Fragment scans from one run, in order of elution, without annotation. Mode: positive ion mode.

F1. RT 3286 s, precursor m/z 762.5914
| m/z | rel. int. |
|---|---|
| 184.0543 | 999 |
| 185.0224 | 297 |
| 186.0596 | 105 |
| 378.3396 | 280 |
| 385.2913 | 135 |
| 577.6635 | 15 |
| 744.6573 | 45 |

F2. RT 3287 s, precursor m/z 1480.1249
| m/z | rel. int. |
|---|---|
| 577.6187 | 51 |
| 692.5435 | 292 |
| 693.6847 | 316 |
| 694.6074 | 73 |
| 718.5861 | 961 |
| 719.6503 | 999 |
| 720.6664 | 238 |
| 732.5912 | 153 |
| 733.7219 | 125 |
| 734.6973 | 123 |
| 735.6108 | 46 |
| 744.6913 | 95 |
| 745.7034 | 134 |
| 747.7831 | 38 |
| 760.6112 | 555 |
| 761.6801 | 734 |
| 762.7251 | 265 |
| 774.6241 | 118 |
| 775.7239 | 137 |
| 776.6169 | 55 |
| 786.6595 | 161 |
| 787.6477 | 322 |
| 788.8328 | 49 |
| 801.7482 | 54 |
| 943.7639 | 56 |
| 944.8367 | 135 |
| 1420.2540 | 121 |
| 1421.1814 | 43 |

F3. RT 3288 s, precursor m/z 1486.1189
| m/z | rel. int. |
|---|---|
| 553.5052 | 39 |
| 627.6799 | 59 |
| 692.6787 | 251 |
| 717.2412 | 82 |
| 718.5944 | 990 |
| 730.6774 | 218 |
| 732.5671 | 73 |
| 736.5936 | 163 |
| 738.4056 | 22 |
| 742.6879 | 292 |
| 744.6877 | 318 |
| 749.8378 | 60 |
| 756.3226 | 116 |
| 758.8577 | 145 |
| 768.6031 | 999 |
| 770.4564 | 171 |
| 784.7939 | 68 |
| 794.8760 | 490 |
| 899.9849 | 49 |
| 1426.1680 | 82 |
| 1427.1389 | 106 |

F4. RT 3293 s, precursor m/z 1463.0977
| m/z | rel. int. |
|---|---|
| 604.6856 | 152 |
| 682.7173 | 38 |
| 703.9123 | 177 |
| 706.7650 | 144 |
| 718.6174 | 999 |
| 719.6931 | 205 |
| 732.6740 | 770 |
| 744.5665 | 853 |
| 745.4344 | 315 |
| 758.7183 | 350 |
| 769.8105 | 47 |
| 770.6963 | 68 |
| 849.8523 | 54 |
| 876.1100 | 158 |
| 943.9871 | 224 |
| 1139.6455 | 100 |
| 1280.4956 | 261 |
| 1401.8381 | 192 |

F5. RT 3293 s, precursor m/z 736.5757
| m/z | rel. int. |
|---|---|
| 104.1072 | 10 |
| 125.0000 | 58 |
| 184.0732 | 999 |
| 185.0769 | 236 |
| 186.0776 | 102 |
| 262.2526 | 22 |

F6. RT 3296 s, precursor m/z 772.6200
| m/z | rel. int. |
|---|---|
| 184.0578 | 999 |
| 185.0137 | 95 |
| 307.2029 | 24 |
| 412.3116 | 66 |
| 414.4758 | 19 |
| 475.4022 | 12 |
| 480.2673 | 27 |
| 492.3194 | 33 |
| 508.2553 | 20 |
| 510.6199 | 14 |
| 521.3901 | 11 |
| 522.5306 | 34 |
| 589.6423 | 31 |
| 603.6147 | 24 |
| 609.9925 | 88 |
| 631.5720 | 34 |
| 649.6027 | 47 |
| 675.3995 | 16 |
| 680.2567 | 11 |
| 693.2045 | 20 |
| 713.2811 | 54 |
| 729.5565 | 275 |

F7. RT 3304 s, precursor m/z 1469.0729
| m/z | rel. int. |
|---|---|
| 425.0353 | 467 |
| 708.9387 | 365 |
| 733.5378 | 499 |
| 735.8698 | 363 |
| 761.7699 | 999 |
| 901.1075 | 405 |
| 966.5925 | 369 |
| 1114.8491 | 357 |
| 1144.7865 | 563 |
| 1178.7936 | 120 |
| 1212.9692 | 497 |
| 1247.9346 | 298 |
| 1266.2847 | 408 |

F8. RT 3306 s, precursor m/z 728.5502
| m/z | rel. int. |
|---|---|
| 97.1014 | 43 |
| 142.0954 | 38 |
| 146.9821 | 128 |
| 168.0338 | 36 |
| 184.0730 | 310 |
| 200.0020 | 38 |
| 272.8633 | 38 |
| 293.1745 | 36 |
| 294.1023 | 37 |
| 337.2732 | 79 |
| 338.2776 | 111 |
| 338.8150 | 35 |
| 339.2846 | 77 |
| 340.2909 | 42 |
| 363.2896 | 512 |
| 364.2924 | 999 |
| 365.2955 | 752 |
| 366.2654 | 79 |
| 390.2697 | 38 |
| 396.8917 | 36 |
| 408.7793 | 35 |
| 523.5096 | 104 |
| 554.6906 | 34 |
| 587.5406 | 213 |
| 669.4828 | 350 |
| 728.5511 | 154 |

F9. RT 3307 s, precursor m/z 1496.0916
| m/z | rel. int. |
|---|---|
| 605.5302 | 76 |
| 707.8474 | 148 |
| 709.6584 | 97 |
| 732.5815 | 75 |
| 733.7695 | 125 |
| 734.6003 | 727 |
| 735.6137 | 999 |
| 736.7101 | 490 |
| 745.0631 | 67 |
| 749.6808 | 481 |
| 750.3529 | 76 |
| 751.5641 | 60 |
| 752.6924 | 197 |
| 760.7351 | 839 |
| 761.6159 | 893 |
| 762.6791 | 607 |
| 763.7656 | 110 |
| 774.1169 | 86 |
| 775.5782 | 109 |
| 776.8573 | 81 |
| 777.9729 | 163 |
| 787.6921 | 231 |
| 802.9482 | 75 |
| 858.7139 | 62 |
| 917.6062 | 202 |
| 918.7306 | 74 |
| 944.5458 | 119 |
| 1436.2482 | 73 |

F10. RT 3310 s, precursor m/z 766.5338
| m/z | rel. int. |
|---|---|
| 184.1046 | 73 |
| 185.1042 | 11 |
| 301.1755 | 15 |
| 346.1140 | 16 |
| 410.4703 | 37 |
| 483.1959 | 53 |
| 484.3805 | 83 |
| 485.5002 | 15 |
| 509.2014 | 16 |
| 526.6298 | 27 |
| 544.5791 | 34 |
| 603.5077 | 31 |
| 604.2755 | 28 |
| 625.5789 | 286 |
| 626.6561 | 121 |
| 668.5859 | 384 |
| 669.6742 | 34 |
| 707.5562 | 225 |
| 723.5997 | 999 |
| 724.5111 | 99 |

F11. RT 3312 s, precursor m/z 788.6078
| m/z | rel. int. |
|---|---|
| 184.0253 | 999 |
| 185.0305 | 294 |
| 186.0422 | 106 |
| 523.4224 | 13 |
| 524.4417 | 15 |

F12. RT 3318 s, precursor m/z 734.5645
| m/z | rel. int. |
|---|---|
| 184.0760 | 999 |
| 185.1736 | 115 |
| 186.0719 | 61 |
| 467.0160 | 39 |
| 479.5585 | 23 |
| 496.3867 | 30 |
| 556.4292 | 166 |
| 686.7557 | 80 |
| 717.6807 | 25 |

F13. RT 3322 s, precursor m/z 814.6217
| m/z | rel. int. |
|---|---|
| 183.9991 | 999 |
| 184.9735 | 238 |
| 186.0076 | 242 |
| 212.0761 | 16 |
| 306.0397 | 17 |
| 509.0323 | 33 |
| 516.1048 | 19 |
| 524.6049 | 26 |
| 550.4276 | 30 |
| 607.6046 | 14 |
| 629.7645 | 32 |
| 630.4561 | 20 |
| 673.6562 | 38 |
| 691.5430 | 25 |
| 716.7355 | 36 |
| 755.6019 | 73 |
| 771.5663 | 29 |
| 778.8757 | 38 |
| 782.8422 | 38 |
| 783.5662 | 19 |
| 796.6506 | 34 |

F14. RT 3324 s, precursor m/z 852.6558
| m/z | rel. int. |
|---|---|
| 92.0888 | 28 |
| 95.1295 | 30 |
| 124.0479 | 33 |
| 125.0009 | 40 |
| 175.9854 | 31 |
| 184.0733 | 999 |
| 185.0780 | 45 |
| 193.1894 | 35 |
| 224.9801 | 47 |
| 229.1432 | 118 |
| 262.0491 | 64 |
| 283.2625 | 133 |
| 311.2950 | 190 |
| 374.3314 | 47 |
| 417.6630 | 37 |
| 572.6365 | 41 |
| 615.4348 | 36 |
| 741.2874 | 38 |
| 751.7747 | 30 |
| 751.8391 | 29 |
| 807.8237 | 37 |

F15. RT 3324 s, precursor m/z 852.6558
| m/z | rel. int. |
|---|---|
| 311.2211 | 189 |
| 389.1971 | 120 |
| 492.2510 | 139 |
| 511.1437 | 37 |
| 512.1769 | 999 |
| 565.1752 | 166 |
| 566.2535 | 153 |
| 567.2914 | 320 |
| 568.2112 | 732 |
| 667.8599 | 64 |
| 669.4745 | 159 |
| 711.7095 | 385 |
| 729.3629 | 889 |
| 755.6312 | 98 |
| 793.5566 | 843 |
| 794.6686 | 383 |
| 809.5590 | 190 |
| 826.5215 | 225 |
| 835.0403 | 321 |

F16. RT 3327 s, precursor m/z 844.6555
| m/z | rel. int. |
|---|---|
| 184.0596 | 391 |
| 337.3649 | 60 |
| 389.2947 | 209 |
| 502.3176 | 82 |
| 504.4456 | 110 |
| 506.1939 | 83 |
| 512.5345 | 27 |
| 560.4667 | 40 |
| 580.7233 | 132 |
| 638.3036 | 82 |
| 639.7123 | 42 |
| 659.7378 | 141 |
| 661.5550 | 169 |
| 703.6974 | 62 |
| 746.8109 | 76 |
| 760.5950 | 168 |
| 773.6497 | 139 |
| 784.7467 | 179 |
| 785.6586 | 999 |
| 799.5873 | 26 |
| 815.6071 | 124 |
| 826.6279 | 109 |
| 827.6802 | 124 |

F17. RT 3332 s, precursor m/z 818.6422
| m/z | rel. int. |
|---|---|
| 184.1198 | 460 |
| 217.1545 | 65 |
| 594.3600 | 14 |
| 633.8041 | 37 |
| 635.6835 | 13 |
| 677.7419 | 287 |
| 712.2007 | 36 |
| 720.5952 | 170 |
| 759.5941 | 999 |
| 760.5929 | 179 |
| 775.6263 | 108 |
| 790.0815 | 37 |

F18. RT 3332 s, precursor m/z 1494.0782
| m/z | rel. int. |
|---|---|
| 627.5952 | 71 |
| 628.5023 | 51 |
| 707.7234 | 114 |
| 708.6301 | 87 |
| 720.6237 | 52 |
| 732.6186 | 292 |
| 733.6944 | 519 |
| 734.6241 | 999 |
| 735.5897 | 376 |
| 747.6923 | 49 |
| 748.6324 | 188 |
| 759.9065 | 110 |
| 760.6246 | 733 |
| 761.6790 | 614 |
| 762.5945 | 296 |
| 763.6821 | 45 |
| 768.5477 | 55 |
| 769.7180 | 41 |
| 774.7189 | 152 |
| 775.7485 | 148 |
| 776.8038 | 57 |
| 786.6327 | 49 |
| 787.7350 | 45 |
| 788.6960 | 82 |
| 943.7396 | 78 |
| 944.7194 | 62 |
| 945.7578 | 54 |
| 1435.2527 | 65 |

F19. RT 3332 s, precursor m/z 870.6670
| m/z | rel. int. |
|---|---|
| 183.9457 | 999 |
| 307.3293 | 174 |
| 309.0824 | 165 |
| 499.2738 | 306 |
| 503.3566 | 317 |
| 680.7789 | 147 |
| 687.6643 | 343 |
| 773.4003 | 190 |
| 810.8688 | 190 |
| 811.6399 | 332 |
| 812.6128 | 80 |
| 825.3048 | 967 |
| 845.2793 | 587 |
| 851.6771 | 237 |

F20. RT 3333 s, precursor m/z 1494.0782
| m/z | rel. int. |
|---|---|
| 627.6002 | 64 |
| 706.6842 | 244 |
| 707.7070 | 205 |
| 719.5890 | 50 |
| 720.6007 | 68 |
| 732.5795 | 932 |
| 733.6187 | 999 |
| 734.6112 | 716 |
| 735.6472 | 39 |
| 746.7224 | 134 |
| 747.6953 | 115 |
| 748.6904 | 133 |
| 758.6125 | 53 |
| 759.6700 | 95 |
| 760.6962 | 907 |
| 761.5992 | 904 |
| 762.6788 | 162 |
| 774.4904 | 279 |
| 775.8118 | 183 |
| 776.7442 | 52 |
| 786.6470 | 105 |
| 787.7490 | 233 |
| 801.8342 | 89 |
| 917.8345 | 42 |
| 943.6772 | 160 |
| 970.7931 | 49 |
| 1434.3026 | 112 |
| 1435.2198 | 85 |

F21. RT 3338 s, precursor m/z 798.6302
| m/z | rel. int. |
|---|---|
| 184.0569 | 999 |
| 185.0179 | 334 |
| 186.0387 | 52 |
| 265.1688 | 34 |
| 369.2184 | 45 |
| 370.8134 | 17 |
| 412.4485 | 28 |
| 502.3230 | 32 |
| 507.4014 | 43 |
| 509.3628 | 26 |
| 591.7400 | 30 |
| 598.7921 | 34 |
| 601.6167 | 47 |
| 634.7272 | 13 |
| 656.5107 | 19 |
| 657.8163 | 36 |
| 738.6525 | 50 |
| 739.6156 | 200 |
| 740.2340 | 39 |
| 742.5973 | 69 |
| 743.5463 | 28 |
| 755.5778 | 84 |

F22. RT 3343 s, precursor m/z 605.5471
| m/z | rel. int. |
|---|---|
| 135.0743 | 80 |
| 137.1496 | 75 |
| 149.0244 | 51 |
| 151.1997 | 63 |
| 163.1297 | 42 |
| 247.2253 | 212 |
| 248.1812 | 42 |
| 249.2654 | 60 |
| 263.1997 | 137 |
| 264.1701 | 138 |
| 265.1963 | 999 |
| 266.2837 | 140 |
| 267.2756 | 318 |
| 268.2391 | 117 |
| 279.1552 | 121 |
| 280.1221 | 42 |
| 297.1674 | 66 |
| 319.3183 | 97 |
| 320.3308 | 169 |
| 321.2509 | 195 |
| 335.2029 | 80 |
| 336.2093 | 43 |
| 341.3909 | 42 |
| 493.2234 | 61 |
| 531.6021 | 179 |
| 549.3622 | 133 |
| 550.3368 | 46 |
| 587.5829 | 53 |

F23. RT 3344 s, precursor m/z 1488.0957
| m/z | rel. int. |
|---|---|
| 603.5497 | 999 |
| 718.6890 | 133 |
| 719.5934 | 11 |
| 732.7747 | 15 |
| 744.5364 | 632 |
| 768.6791 | 12 |
| 769.8483 | 26 |
| 770.6295 | 220 |
| 784.7267 | 16 |
| 901.7156 | 13 |
| 953.7451 | 11 |
| 1429.2244 | 16 |

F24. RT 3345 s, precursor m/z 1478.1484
| m/z | rel. int. |
|---|---|
| 692.5269 | 72 |
| 706.6041 | 12 |
| 718.6069 | 898 |
| 719.5826 | 75 |
| 720.6755 | 21 |
| 732.6193 | 155 |
| 733.6257 | 28 |
| 734.6760 | 35 |
| 744.6084 | 59 |
| 745.5970 | 30 |
| 746.6464 | 13 |
| 758.6492 | 88 |
| 759.6868 | 129 |
| 760.6005 | 999 |
| 761.3632 | 27 |
| 771.1193 | 11 |
| 772.6252 | 11 |
| 773.8276 | 13 |
| 774.7159 | 144 |
| 786.6158 | 71 |
| 787.5627 | 11 |
| 800.6165 | 22 |
| 901.7389 | 41 |
| 902.8401 | 14 |
| 942.6683 | 16 |
| 943.6691 | 70 |
| 1418.6674 | 27 |
| 1419.2739 | 47 |

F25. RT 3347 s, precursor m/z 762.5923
| m/z | rel. int. |
|---|---|
| 184.0209 | 999 |
| 185.0218 | 269 |
| 186.0731 | 155 |
| 496.7973 | 14 |
| 498.5328 | 23 |
| 505.5078 | 10 |
| 524.5369 | 13 |
| 577.5950 | 13 |
| 663.5068 | 12 |
| 667.4772 | 15 |
| 719.6179 | 23 |
| 744.5938 | 17 |

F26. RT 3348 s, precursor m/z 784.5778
| m/z | rel. int. |
|---|---|
| 184.0849 | 999 |
| 184.9228 | 46 |
| 186.0643 | 40 |
| 502.2392 | 29 |
| 601.5211 | 77 |
| 629.2527 | 50 |
| 660.7711 | 348 |
| 669.3207 | 33 |
| 725.4966 | 551 |
| 767.8265 | 67 |

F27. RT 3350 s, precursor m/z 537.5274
| m/z | rel. int. |
|---|---|
| 281.2955 | 209 |
| 282.2790 | 999 |
| 299.3057 | 251 |

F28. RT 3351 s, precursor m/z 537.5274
| m/z | rel. int. |
|---|---|
| 111.0623 | 28 |
| 123.0719 | 39 |
| 137.1217 | 27 |
| 141.0280 | 65 |
| 165.0961 | 36 |
| 169.2130 | 185 |
| 221.1436 | 58 |
| 225.2517 | 326 |
| 257.2757 | 85 |
| 263.3053 | 179 |
| 281.2829 | 999 |
| 282.3043 | 151 |
| 297.2856 | 279 |
| 307.2037 | 46 |
| 525.1310 | 35 |

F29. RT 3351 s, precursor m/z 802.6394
| m/z | rel. int. |
|---|---|
| 184.0259 | 999 |
| 185.0425 | 227 |
| 203.1113 | 20 |
| 265.2692 | 19 |
| 390.9056 | 16 |
| 416.4323 | 37 |
| 442.3791 | 55 |
| 465.4810 | 49 |
| 474.2852 | 49 |
| 488.3719 | 29 |
| 490.2005 | 37 |
| 493.2943 | 35 |
| 505.1920 | 17 |
| 517.0941 | 38 |
| 520.5114 | 56 |
| 562.5687 | 141 |
| 563.2336 | 26 |
| 592.0446 | 68 |
| 606.6006 | 142 |
| 607.4618 | 56 |
| 618.3518 | 17 |
| 704.6403 | 85 |
| 741.6979 | 43 |
| 743.6825 | 18 |
| 744.6692 | 200 |
| 759.4661 | 40 |
| 784.6461 | 76 |
| 785.3657 | 36 |

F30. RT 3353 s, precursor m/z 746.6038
| m/z | rel. int. |
|---|---|
| 184.0323 | 999 |
| 185.0061 | 236 |
| 186.0035 | 50 |
| 480.4434 | 15 |
| 481.4255 | 20 |
| 504.4015 | 34 |
| 505.4365 | 71 |
| 506.4469 | 31 |
| 604.6401 | 12 |
| 605.6039 | 60 |

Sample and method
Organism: Homo sapiens
Acquired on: LTQ Orbitrap Velos
Material: cultured lung cells, lipid extract
Method: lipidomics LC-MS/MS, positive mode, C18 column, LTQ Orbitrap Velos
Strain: Calu-3
Extract: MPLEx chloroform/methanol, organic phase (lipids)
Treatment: pandemic H1N1 influenza virus (Cal04)
Time: 12 h
Study: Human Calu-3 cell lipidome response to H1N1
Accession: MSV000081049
